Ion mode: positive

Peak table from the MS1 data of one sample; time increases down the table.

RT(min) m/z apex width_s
2.38 203.056 1.9e1 4
2.38 112.958 9.8e0 6
2.39 113.964 4.1e1 10
2.39 158.006 1.3e1 7
2.40 186.962 2.1e1 4
2.42 179.052 3.8e1 8
2.42 337.061 1.5e1 3
2.43 169.053 3.7e1 5
2.44 130.968 3.6e1 29
2.44 169.047 3.1e1 4
2.44 187.064 2.7e1 4
2.44 110.022 1.0e1 4
2.45 138.055 2.3e1 3
2.45 170.059 8.6e0 5
2.46 141.962 4.6e1 4
2.47 169.979 7.1e0 6
2.49 128.955 2.9e1 7
2.49 116.073 2.7e1 5
2.50 465.108 9.1e0 3
2.51 158.003 1.7e1 6
2.51 418.222 6.1e0 5
2.53 150.054 5.1e0 3
2.54 107.053 1.3e1 4
2.56 201.125 1.1e1 3
2.58 137.062 3.1e1 3
2.59 435.175 1.6e1 3
2.60 128.953 3.7e1 8
2.60 111.025 1.0e1 4
2.61 143.114 8.1e0 3
2.62 112.963 6.1e0 5
2.62 143.966 6.1e0 4
2.62 154.967 5.1e0 7
2.63 169.052 2.7e1 3
2.65 141.961 4.6e1 26
2.65 318.198 3.3e1 2
2.65 137.032 1.9e1 4
2.65 117.099 7.1e0 3
2.65 132.104 6.1e0 3
2.66 186.958 2.5e1 3
2.66 483.210 1.9e1 5
2.66 201.126 1.4e1 6
2.66 217.102 2.2e1 4
2.67 130.971 3.6e1 4
2.67 165.053 1.8e1 4
2.68 100.510 5.1e0 4
2.70 422.163 4.6e1 5
2.71 202.111 4.7e1 4
2.71 422.175 2.9e1 5
2.71 406.148 9.1e0 5
2.71 159.965 8.1e0 4
2.71 158.006 1.5e1 5
2.73 173.130 2.4e1 2
2.73 505.215 1.0e1 4
2.74 115.968 1.0e1 7
2.74 110.021 6.1e0 9
2.75 116.070 8.1e0 7
2.76 112.075 6.1e0 5
2.77 171.032 1.4e1 5
2.77 229.122 1.2e1 3
2.77 158.083 1.3e1 5
2.77 166.094 1.0e1 4
2.81 155.001 9.7e0 4
2.82 130.968 4.1e1 18
2.82 128.953 3.2e1 7
2.82 138.063 8.9e0 3
2.84 145.931 1.3e1 5
2.85 358.185 5.1e0 4
2.88 110.017 5.1e0 3
2.90 128.956 4.4e1 7
2.90 231.171 4.2e1 2
2.91 235.153 3.7e1 4
2.92 185.167 7.1e0 3
2.93 335.110 4.4e1 4
2.93 350.065 4.4e1 3
2.93 243.139 4.3e1 4
2.93 168.062 2.3e1 3
2.93 470.165 8.1e0 4
2.93 314.189 2.6e1 4
2.95 334.177 5.1e0 3
2.96 332.220 2.9e1 4
2.96 229.159 2.8e1 4
2.96 419.201 6.1e0 2
2.98 128.952 3.5e1 9
2.98 154.995 1.2e1 3
2.99 110.023 1.1e1 9
2.99 111.020 2.8e1 18
3.00 320.186 1.5e1 3
3.00 112.015 8.1e0 2
3.00 100.006 5.1e0 4
3.00 130.013 5.1e0 7
3.01 146.065 1.4e1 3
3.04 159.969 1.0e1 7
3.05 206.049 3.0e1 2
3.05 114.970 1.1e1 7
3.05 102.093 9.0e0 5
3.06 100.509 9.0e0 6
3.07 197.999 1.8e1 3
3.10 202.955 5.1e0 4
3.10 102.012 5.1e0 2
3.11 117.962 7.1e0 4
